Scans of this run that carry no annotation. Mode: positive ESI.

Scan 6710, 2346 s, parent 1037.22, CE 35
(1005.32,51%);(999.28,43%);(995.01,91%);(994.17,37%);(992.65,44%);(941.75,100%);(923.42,86%);(902.63,38%);(891.35,30%);(851.09,19%);
(790.99,14%);(771.64,14%);(769.64,54%);(603.29,32%);(562.06,21%);(561.42,9%)

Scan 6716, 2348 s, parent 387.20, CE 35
(387.23,17%);(369.19,100%);(359.19,6%);(358.30,6%);(357.12,21%);(327.04,27%);(325.12,11%);(319.05,6%);(317.26,8%);(277.35,11%);
(274.05,7%);(219.04,5%);(175.10,15%)

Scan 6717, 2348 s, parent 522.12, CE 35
(504.15,2%);(478.09,6%);(477.14,3%);(476.13,1%);(436.11,3%);(435.16,2%);(434.22,1%);(274.08,44%);(273.07,73%);(272.04,100%);
(271.01,61%)

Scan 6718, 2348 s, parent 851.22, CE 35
(833.24,6%);(715.17,9%);(699.04,6%);(683.22,10%);(681.06,12%);(579.08,14%);(563.03,10%);(560.98,100%);(543.03,26%);(525.12,10%);
(519.05,7%);(437.23,7%);(434.96,7%);(425.11,11%);(421.17,11%);(409.12,14%);(407.22,11%);(403.13,6%);(393.25,12%);(391.21,18%);
(381.16,11%);(287.07,6%)

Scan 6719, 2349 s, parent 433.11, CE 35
(415.11,3%);(271.12,100%)

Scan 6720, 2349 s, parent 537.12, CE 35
(519.20,100%);(501.20,34%);(483.21,3%);(457.14,2%);(355.04,2%);(331.10,6%);(313.06,7%);(308.12,25%);(289.13,26%);(288.13,6%);
(287.10,4%);(271.03,2%);(179.00,2%)

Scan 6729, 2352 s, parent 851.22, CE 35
(715.23,11%);(699.19,10%);(697.17,10%);(683.27,9%);(681.10,14%);(579.14,24%);(563.12,8%);(561.10,100%);(560.46,12%);(543.18,28%);
(525.14,9%);(519.19,11%);(437.09,8%);(435.12,10%);(425.10,14%);(421.14,12%);(409.13,16%);(407.18,15%);(393.12,14%);(391.08,10%);
(381.16,18%);(275.18,8%)

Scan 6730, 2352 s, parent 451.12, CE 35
(433.16,100%);(415.23,13%);(376.07,1%);(331.07,4%);(289.13,77%);(271.12,2%)

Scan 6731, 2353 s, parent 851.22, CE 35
(715.15,16%);(699.12,9%);(697.20,9%);(683.22,9%);(681.21,10%);(579.04,25%);(563.10,5%);(562.06,12%);(560.96,100%);(543.14,25%);
(525.15,7%);(519.21,9%);(501.33,5%);(437.19,5%);(435.12,9%);(425.07,14%);(421.19,7%);(409.12,11%);(407.07,14%);(393.03,12%);
(391.19,10%);(381.12,15%)

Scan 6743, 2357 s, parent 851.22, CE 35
(715.15,14%);(699.09,9%);(697.14,10%);(683.22,10%);(681.11,12%);(579.04,26%);(573.04,6%);(560.98,100%);(543.03,25%);(525.11,10%);
(519.18,10%);(501.13,7%);(437.23,12%);(435.09,9%);(427.13,8%);(425.02,19%);(411.09,6%);(409.15,15%);(407.19,19%);(393.12,13%);
(381.07,22%);(275.16,8%)

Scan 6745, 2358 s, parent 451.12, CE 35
(433.12,99%);(415.21,11%);(397.22,1%);(331.05,3%);(313.12,2%);(289.05,100%);(271.11,1%)

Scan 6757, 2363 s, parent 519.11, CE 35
(475.15,3%);(433.13,2%);(271.04,100%)

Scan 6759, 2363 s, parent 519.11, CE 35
(476.08,5%);(475.13,2%);(434.23,3%);(433.17,2%);(272.10,83%);(271.06,100%)

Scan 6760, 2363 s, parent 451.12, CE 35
(441.60,1%);(433.20,100%);(415.25,12%);(407.28,2%);(331.20,2%);(330.59,1%);(289.12,70%);(271.10,1%)

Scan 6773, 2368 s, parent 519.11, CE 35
(475.21,4%);(433.16,3%);(271.03,100%)

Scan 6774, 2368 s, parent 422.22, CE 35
(343.14,8%);(331.06,100%);(313.24,7%);(299.24,1%);(287.27,1%);(219.12,2%);(207.06,23%);(189.11,2%);(162.99,2%);(160.95,2%);
(137.01,2%)

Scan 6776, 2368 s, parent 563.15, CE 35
(545.25,16%);(544.63,3%);(439.16,3%);(437.11,26%);(427.06,24%);(423.12,9%);(419.20,12%);(411.00,100%);(409.20,21%);(405.09,6%);
(395.14,11%);(393.13,40%);(303.18,8%);(297.13,4%);(291.06,64%);(287.02,4%);(285.11,33%);(275.01,6%);(273.03,26%);(255.05,7%);
(243.06,5%);(231.01,25%)

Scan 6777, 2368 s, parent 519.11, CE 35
(502.22,1%);(476.18,5%);(475.21,2%);(434.14,4%);(433.11,2%);(272.05,98%);(271.05,100%)

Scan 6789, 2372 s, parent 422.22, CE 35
(343.10,9%);(331.09,100%);(313.19,7%);(299.24,1%);(287.18,1%);(219.13,2%);(207.03,20%);(189.07,2%);(163.01,1%);(161.05,2%);
(136.97,2%)

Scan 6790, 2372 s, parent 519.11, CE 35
(475.13,3%);(433.09,3%);(271.06,100%)

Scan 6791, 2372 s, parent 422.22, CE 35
(360.87,1%);(344.15,8%);(343.14,4%);(332.11,100%);(331.09,60%);(314.19,7%);(313.32,3%);(312.51,1%);(300.30,1%);(220.08,1%);
(219.12,2%);(208.13,12%);(207.06,20%);(190.12,1%);(189.02,2%);(163.01,2%);(162.00,1%);(160.93,2%);(136.91,2%)

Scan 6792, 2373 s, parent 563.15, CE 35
(545.29,20%);(544.64,4%);(439.12,4%);(437.14,27%);(427.06,23%);(422.97,6%);(419.14,13%);(411.04,100%);(409.12,24%);(405.17,8%);
(395.18,11%);(393.11,44%);(303.10,8%);(297.13,3%);(291.15,63%);(287.20,4%);(285.06,29%);(275.09,7%);(273.12,27%);(255.05,6%);
(243.11,6%);(231.11,29%)

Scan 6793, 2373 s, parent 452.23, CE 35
(434.16,7%);(391.07,5%);(373.13,7%);(361.10,100%);(355.14,1%);(343.20,3%);(329.23,1%);(290.17,6%);(289.09,2%);(219.09,3%);
(209.01,9%);(206.99,37%);(191.08,2%);(189.11,5%);(180.98,1%);(167.06,2%);(160.91,3%)

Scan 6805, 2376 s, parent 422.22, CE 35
(343.11,8%);(331.04,100%);(313.23,7%);(299.22,1%);(287.20,1%);(218.99,1%);(206.99,18%);(189.13,2%);(163.02,1%);(160.99,2%);
(136.98,1%)

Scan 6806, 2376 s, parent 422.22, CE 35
(344.27,9%);(343.21,2%);(332.11,100%);(331.09,30%);(314.17,6%);(313.39,2%);(300.35,1%);(220.10,1%);(208.09,12%);(207.06,12%);
(190.14,1%);(189.04,1%);(161.10,1%);(136.97,1%)

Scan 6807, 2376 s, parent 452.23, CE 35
(434.14,7%);(390.98,5%);(373.22,8%);(361.13,100%);(355.25,1%);(343.18,3%);(329.19,1%);(290.16,4%);(289.18,1%);(219.08,2%);
(209.00,8%);(207.07,40%);(191.06,2%);(189.11,5%);(166.97,3%);(160.95,3%)

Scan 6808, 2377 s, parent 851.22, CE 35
(725.02,12%);(715.10,16%);(699.21,11%);(697.02,7%);(683.26,10%);(681.21,13%);(579.12,37%);(562.09,11%);(560.97,100%);(543.03,22%);
(519.16,8%);(501.17,9%);(437.13,10%);(435.12,7%);(427.18,9%);(425.02,20%);(409.16,8%);(407.18,20%);(393.10,13%);(381.05,18%);
(273.12,7%);(245.15,7%)

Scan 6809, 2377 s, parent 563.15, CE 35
(545.08,17%);(527.16,4%);(439.10,4%);(437.12,30%);(427.20,28%);(423.07,6%);(419.17,11%);(411.07,100%);(409.21,21%);(405.19,5%);
(395.13,10%);(393.10,53%);(303.12,10%);(296.99,5%);(291.05,70%);(287.13,4%);(285.12,34%);(275.17,7%);(273.13,30%);(255.14,6%);
(243.10,4%);(231.05,28%)

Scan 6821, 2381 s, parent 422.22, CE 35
(344.16,8%);(343.10,7%);(332.11,87%);(331.10,100%);(314.26,5%);(313.16,5%);(300.21,1%);(299.23,1%);(288.24,1%);(220.04,1%);
(219.09,2%);(208.07,12%);(207.07,24%);(189.04,3%);(163.00,2%);(161.99,1%);(160.99,2%);(136.95,3%)

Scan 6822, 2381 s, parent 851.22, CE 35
(832.90,8%);(715.32,11%);(699.13,15%);(697.24,7%);(683.25,7%);(681.26,12%);(579.00,34%);(573.01,7%);(561.01,100%);(543.19,23%);
(525.25,7%);(519.16,10%);(501.17,8%);(437.13,13%);(435.09,10%);(427.09,10%);(425.05,21%);(409.13,7%);(407.21,22%);(393.20,13%);
(381.06,23%);(275.09,6%)

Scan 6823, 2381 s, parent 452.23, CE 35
(434.14,4%);(390.97,5%);(373.25,7%);(361.12,100%);(343.05,3%);(290.22,1%);(289.33,1%);(219.09,2%);(208.99,8%);(207.02,39%);
(191.11,1%);(189.13,5%);(181.08,1%);(167.06,3%);(161.08,3%)

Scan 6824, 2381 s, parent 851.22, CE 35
(833.15,8%);(725.01,8%);(715.15,11%);(699.11,8%);(697.14,5%);(681.12,11%);(579.05,32%);(572.96,5%);(562.18,9%);(560.99,100%);
(543.15,23%);(525.14,6%);(519.09,6%);(437.10,11%);(435.11,11%);(427.18,8%);(425.20,16%);(411.14,5%);(407.21,25%);(393.20,12%);
(381.15,24%);(275.12,7%)

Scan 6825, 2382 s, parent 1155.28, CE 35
(1135.88,31%);(1120.82,35%);(1003.44,48%);(1001.93,25%);(985.19,55%);(957.59,41%);(954.97,28%);(933.62,100%);(867.34,29%);(865.30,51%);
(849.20,35%);(832.34,24%);(823.17,82%);(800.52,34%);(591.01,38%);(577.25,76%);(573.17,25%);(571.21,23%);(423.14,27%);(419.15,44%);
(407.53,25%);(361.02,25%)

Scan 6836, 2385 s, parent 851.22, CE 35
(833.21,6%);(725.05,8%);(715.17,9%);(699.18,13%);(697.22,5%);(681.24,12%);(579.04,30%);(573.13,9%);(560.97,100%);(555.06,5%);
(543.11,19%);(437.13,15%);(435.24,6%);(427.12,14%);(425.05,21%);(409.13,7%);(407.20,23%);(393.17,8%);(381.08,25%);(275.03,9%);
(273.12,5%);(245.02,8%)

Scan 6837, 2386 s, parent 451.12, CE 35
(433.14,100%);(415.14,15%);(331.16,4%);(313.15,1%);(289.06,89%);(271.16,1%)

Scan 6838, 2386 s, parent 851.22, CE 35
(833.21,6%);(725.10,9%);(715.13,5%);(699.02,17%);(681.04,8%);(579.06,36%);(573.01,7%);(562.03,19%);(561.03,100%);(555.12,6%);
(543.07,18%);(525.17,7%);(519.20,7%);(437.16,12%);(435.12,10%);(427.19,9%);(424.94,21%);(407.23,21%);(393.26,10%);(381.11,18%);
(275.18,7%);(273.14,6%)

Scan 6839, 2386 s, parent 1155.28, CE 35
(1138.54,27%);(1067.02,89%);(1053.56,26%);(1028.52,26%);(1002.09,28%);(985.12,17%);(982.86,42%);(961.52,52%);(956.12,24%);(909.34,18%);
(867.19,76%);(728.47,18%);(726.21,16%);(713.06,24%);(601.48,35%);(585.19,15%);(579.06,100%);(577.11,85%);(559.36,32%);(417.26,34%);
(409.01,27%);(407.34,29%)

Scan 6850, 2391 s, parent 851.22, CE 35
(832.90,8%);(725.01,11%);(715.16,9%);(699.10,8%);(681.36,12%);(579.10,29%);(573.10,10%);(560.96,100%);(555.16,12%);(543.11,28%);
(437.13,12%);(435.16,8%);(427.04,10%);(425.11,20%);(409.10,6%);(407.12,19%);(393.11,10%);(381.12,25%);(287.11,6%);(275.06,14%);
(273.07,6%);(245.15,8%)

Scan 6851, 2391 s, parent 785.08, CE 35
(749.04,5%);(465.16,9%);(447.15,19%);(429.16,28%);(411.08,23%);(401.09,9%);(399.08,5%);(393.11,5%);(385.17,17%);(383.15,13%);
(381.13,6%);(367.09,10%);(357.14,10%);(355.16,9%);(345.14,5%);(339.02,5%);(329.10,17%);(321.07,14%);(315.17,6%);(303.03,73%);
(277.03,100%);(259.07,18%)

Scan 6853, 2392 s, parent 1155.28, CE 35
(1137.78,27%);(1136.18,30%);(1042.84,100%);(1002.89,32%);(1002.13,21%);(985.52,31%);(984.66,23%);(867.39,18%);(866.63,42%);(865.22,25%);
(864.44,69%);(847.35,19%);(815.16,33%);(715.03,31%);(712.88,34%);(696.03,35%);(590.93,29%);(578.95,39%);(576.96,64%);(468.99,26%);
(451.03,26%);(379.05,17%)

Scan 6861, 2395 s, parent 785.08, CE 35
(465.18,9%);(447.08,22%);(429.16,29%);(411.02,16%);(401.16,8%);(399.02,5%);(393.14,4%);(385.07,13%);(383.14,11%);(381.05,6%);
(367.04,10%);(365.08,4%);(357.16,7%);(355.14,11%);(345.14,5%);(329.03,15%);(321.05,11%);(315.10,6%);(303.03,67%);(277.00,100%);
(259.10,18%);(231.01,5%)

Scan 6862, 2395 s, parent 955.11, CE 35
(936.74,18%);(919.76,8%);(802.12,10%);(786.05,12%);(785.06,10%);(784.06,33%);(767.09,25%);(617.14,9%);(598.06,8%);(578.15,7%);
(466.12,10%);(465.09,21%);(447.91,13%);(446.98,40%);(430.13,11%);(429.02,22%);(411.18,18%);(383.16,7%);(321.14,11%);(303.01,100%);
(278.05,13%);(277.05,62%)

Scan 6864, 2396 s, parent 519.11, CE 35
(475.13,4%);(433.16,3%);(271.01,100%)

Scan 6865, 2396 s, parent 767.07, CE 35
(749.08,2%);(605.03,3%);(561.19,2%);(465.06,87%);(447.08,6%);(429.12,2%);(385.20,1%);(321.00,2%);(303.06,100%);(289.13,3%);
(285.04,2%);(277.07,54%);(275.11,2%);(259.11,5%);(257.04,2%);(247.10,2%);(231.02,2%)

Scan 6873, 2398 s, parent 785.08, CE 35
(465.10,6%);(447.07,16%);(429.14,27%);(411.08,19%);(401.12,6%);(399.11,3%);(385.08,13%);(383.06,10%);(381.02,4%);(367.15,9%);
(365.05,4%);(357.14,7%);(355.15,11%);(345.09,6%);(341.18,4%);(339.11,4%);(329.10,12%);(321.00,11%);(315.13,3%);(303.05,65%);
(277.07,100%);(259.05,16%)

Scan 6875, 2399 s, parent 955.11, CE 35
(937.78,11%);(936.78,26%);(785.01,11%);(784.07,31%);(768.24,18%);(767.25,30%);(723.42,9%);(616.84,10%);(466.13,9%);(465.03,32%);
(447.92,51%);(447.06,51%);(446.36,10%);(429.09,14%);(411.13,34%);(383.16,9%);(329.15,13%);(320.90,18%);(304.15,40%);(303.13,100%);
(278.13,19%);(277.02,69%)

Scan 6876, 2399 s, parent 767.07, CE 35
(748.89,3%);(605.23,1%);(604.48,1%);(561.24,1%);(465.16,79%);(447.12,4%);(428.99,2%);(385.15,2%);(320.92,3%);(303.02,100%);
(289.10,2%);(285.08,1%);(276.99,58%);(275.04,1%);(259.09,7%);(256.94,2%);(247.14,2%);(231.07,2%)

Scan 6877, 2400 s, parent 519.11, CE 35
(475.22,3%);(433.11,2%);(271.01,100%)

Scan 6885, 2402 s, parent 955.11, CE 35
(937.90,14%);(936.75,31%);(919.76,16%);(785.13,38%);(784.15,32%);(768.00,17%);(766.94,38%);(749.08,21%);(731.40,13%);(698.63,13%);
(618.11,11%);(616.86,16%);(466.15,9%);(465.11,38%);(448.16,23%);(446.94,39%);(428.93,16%);(428.08,10%);(385.02,15%);(303.98,21%);
(303.04,100%);(277.05,86%)

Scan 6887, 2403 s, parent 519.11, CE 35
(475.11,4%);(433.18,3%);(271.02,100%)

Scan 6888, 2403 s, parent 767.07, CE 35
(749.01,2%);(605.01,4%);(561.12,1%);(465.09,77%);(447.13,4%);(429.21,1%);(320.92,2%);(303.05,100%);(289.13,2%);(284.97,2%);
(277.01,49%);(275.03,2%);(259.03,7%);(257.01,1%);(231.04,2%)

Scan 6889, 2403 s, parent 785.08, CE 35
(465.09,8%);(447.06,20%);(430.15,7%);(429.02,35%);(411.07,21%);(401.02,7%);(399.11,5%);(385.19,13%);(383.08,10%);(367.18,10%);
(357.21,7%);(355.11,11%);(345.12,7%);(329.12,15%);(320.99,14%);(315.05,6%);(304.05,11%);(303.01,76%);(278.11,14%);(277.02,100%);
(276.41,6%);(259.04,17%)

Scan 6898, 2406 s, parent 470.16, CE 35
(340.92,2%);(308.03,100%);(232.98,2%);(178.98,6%);(163.00,8%);(162.05,2%)

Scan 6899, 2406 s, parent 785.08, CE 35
(465.07,10%);(447.05,22%);(430.15,5%);(429.07,33%);(411.06,20%);(401.07,6%);(399.10,5%);(385.09,15%);(383.13,11%);(381.17,5%);
(367.06,10%);(357.12,8%);(355.10,10%);(345.16,7%);(329.03,16%);(321.03,12%);(315.08,6%);(304.08,7%);(303.04,74%);(278.07,9%);
(277.04,100%);(259.04,14%)

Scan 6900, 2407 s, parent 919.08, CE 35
(900.51,7%);(768.41,16%);(749.29,15%);(617.05,21%);(529.43,7%);(455.02,26%);(453.96,12%);(453.24,47%);(447.05,19%);(427.18,43%);
(411.17,4%);(380.96,24%);(355.10,8%);(353.43,6%);(323.02,8%);(314.91,19%);(303.03,100%);(296.92,6%);(288.98,4%);(277.33,14%);
(259.26,17%)

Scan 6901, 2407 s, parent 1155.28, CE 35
(1115.78,10%);(1028.91,25%);(1002.95,26%);(985.33,8%);(877.10,16%);(868.03,7%);(866.85,100%);(865.02,56%);(859.32,10%);(848.59,7%);
(847.11,7%);(834.33,8%);(739.01,11%);(712.77,8%);(697.18,18%);(579.17,34%);(577.70,10%);(576.96,68%);(560.98,8%);(529.09,10%);
(409.07,14%);(407.17,13%)

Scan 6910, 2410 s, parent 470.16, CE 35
(340.97,2%);(308.06,100%);(233.06,1%);(178.98,6%);(162.96,9%);(161.99,1%)

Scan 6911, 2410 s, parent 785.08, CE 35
(465.12,9%);(447.07,20%);(429.06,29%);(411.10,20%);(401.12,7%);(399.09,5%);(385.13,14%);(383.09,9%);(381.08,5%);(367.08,9%);
(357.12,7%);(355.12,10%);(345.12,7%);(341.11,5%);(339.05,6%);(329.04,14%);(321.12,11%);(304.13,6%);(303.03,71%);(278.14,9%);
(277.01,100%);(259.05,14%)

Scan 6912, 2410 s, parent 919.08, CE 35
(634.90,11%);(632.40,24%);(623.25,10%);(617.39,9%);(615.27,34%);(597.14,12%);(516.50,7%);(455.19,16%);(453.97,12%);(428.78,10%);
(398.92,7%);(352.30,21%);(341.36,7%);(339.28,6%);(315.24,8%);(304.56,20%);(303.16,100%);(296.94,6%);(289.13,13%);(286.88,22%);
(276.81,24%);(275.06,20%)

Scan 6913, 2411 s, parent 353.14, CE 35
(353.26,6%);(335.15,100%);(325.26,21%);(317.32,10%);(316.42,5%);(311.13,9%);(308.26,11%);(307.05,14%);(305.33,7%);(299.07,4%);
(292.97,5%);(291.11,7%);(278.28,9%);(274.81,4%);(271.26,5%);(241.16,4%);(230.16,9%);(227.20,5%);(191.20,4%);(177.09,8%);
(158.96,4%);(126.86,3%)

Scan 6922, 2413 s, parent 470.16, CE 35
(340.94,3%);(308.08,100%);(178.97,6%);(163.03,8%);(161.93,1%)

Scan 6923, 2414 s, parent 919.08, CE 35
(886.37,20%);(756.88,17%);(742.70,20%);(617.11,61%);(598.99,11%);(597.28,10%);(581.13,26%);(454.98,21%);(452.97,14%);(426.87,17%);
(418.26,13%);(387.19,25%);(320.77,26%);(303.00,100%);(301.05,11%);(276.98,5%);(275.15,42%);(261.11,6%)

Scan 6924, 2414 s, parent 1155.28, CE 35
(1136.94,39%);(1082.40,19%);(1002.55,100%);(983.86,42%);(975.00,11%);(869.05,25%);(867.02,45%);(849.06,13%);(847.13,10%);(739.02,54%);
(696.97,28%);(695.29,16%);(679.70,27%);(634.43,20%);(577.06,35%);(570.02,13%);(562.22,36%);(559.25,26%);(544.62,29%);(535.47,10%);
(438.88,16%);(409.09,40%)

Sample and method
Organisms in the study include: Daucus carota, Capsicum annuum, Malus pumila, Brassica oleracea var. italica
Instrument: LTQ-FT (Thermo Fisher Scientific)
Run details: tissue: fruit; isolate: KDRI2022_SE62_KP015; organism: Fragaria x ananassa
Study: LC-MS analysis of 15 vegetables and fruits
